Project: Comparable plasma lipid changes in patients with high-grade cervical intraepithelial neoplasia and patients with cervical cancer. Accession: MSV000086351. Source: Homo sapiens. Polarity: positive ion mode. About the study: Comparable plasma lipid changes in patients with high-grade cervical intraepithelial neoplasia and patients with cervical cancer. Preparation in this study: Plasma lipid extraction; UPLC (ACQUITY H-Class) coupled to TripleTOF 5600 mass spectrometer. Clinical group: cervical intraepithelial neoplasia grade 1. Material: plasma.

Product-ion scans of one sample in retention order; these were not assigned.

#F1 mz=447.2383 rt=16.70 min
strong (>30%): 447.114 447.120 447.162 447.228 447.234 447.240 447.252 447.258 447.264 447.275 447.284 447.290 447.323 447.341 447.347 447.356
medium (5-30%): 447.201

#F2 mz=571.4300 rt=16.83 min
strong (>30%): 571.422
medium (5-30%): 413.248 513.189 513.292 562.936

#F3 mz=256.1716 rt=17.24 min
strong (>30%): 239.146 239.150 239.157 256.173
medium (5-30%): 89.058 127.084 133.084 239.122

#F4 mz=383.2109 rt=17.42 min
strong (>30%): 301.138 301.145 301.152
medium (5-30%): 301.125 301.211

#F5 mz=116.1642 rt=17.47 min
strong (>30%): 74.098

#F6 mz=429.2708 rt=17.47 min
strong (>30%): 59.067 429.268 429.274
medium (5-30%): 347.187 371.168

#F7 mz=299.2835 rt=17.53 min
strong (>30%): 181.022 241.044 241.048 299.284
medium (5-30%): 59.063 249.244 267.265 281.053 281.249 282.281

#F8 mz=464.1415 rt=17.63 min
strong (>30%): 447.117 447.126 464.143
medium (5-30%): 74.098 223.063

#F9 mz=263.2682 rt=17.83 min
strong (>30%): 81.042 104.990 104.993 132.136 132.141 263.268
medium (5-30%): 202.981

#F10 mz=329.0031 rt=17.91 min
strong (>30%): 174.992 176.988 329.001 329.006
medium (5-30%): 98.981 98.988 164.921 174.986 246.921 246.957 250.994 252.990 252.995 253.001

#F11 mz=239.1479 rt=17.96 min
strong (>30%): 239.146 239.150
medium (5-30%): 89.058 133.080 133.083 133.090 151.102 169.101 197.090
weak (<5%): 221.088 221.102 222.158

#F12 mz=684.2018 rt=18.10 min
strong (>30%): 684.195 684.199 684.203 684.206 684.210
medium (5-30%): 355.076
weak (<5%): 295.104 341.022 401.243 429.090 467.855 500.854 508.284 527.654 559.802 568.915 580.866 592.722

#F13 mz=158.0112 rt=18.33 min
strong (>30%): 98.974 98.981 158.009 158.015
medium (5-30%): 88.050 140.003
weak (<5%): 54.991

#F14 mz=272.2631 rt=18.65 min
strong (>30%): 272.259
medium (5-30%): 230.150 255.132 255.161 255.195 255.224 255.233 255.256

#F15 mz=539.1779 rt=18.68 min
strong (>30%): 506.106 522.123 522.133 539.171 539.184
medium (5-30%): 84.081 283.053 432.824 494.860 494.944 506.080 522.520 531.332

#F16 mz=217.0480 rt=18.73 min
strong (>30%): 98.978 158.008 158.011 158.015 217.046
medium (5-30%): 98.976 155.068 157.029 158.024 172.938

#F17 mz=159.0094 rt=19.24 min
strong (>30%): 98.975 98.978
medium (5-30%): 89.040
weak (<5%): 54.986 141.001

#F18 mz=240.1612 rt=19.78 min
strong (>30%): 84.086 127.086 180.976 180.982 195.119 198.125 240.165
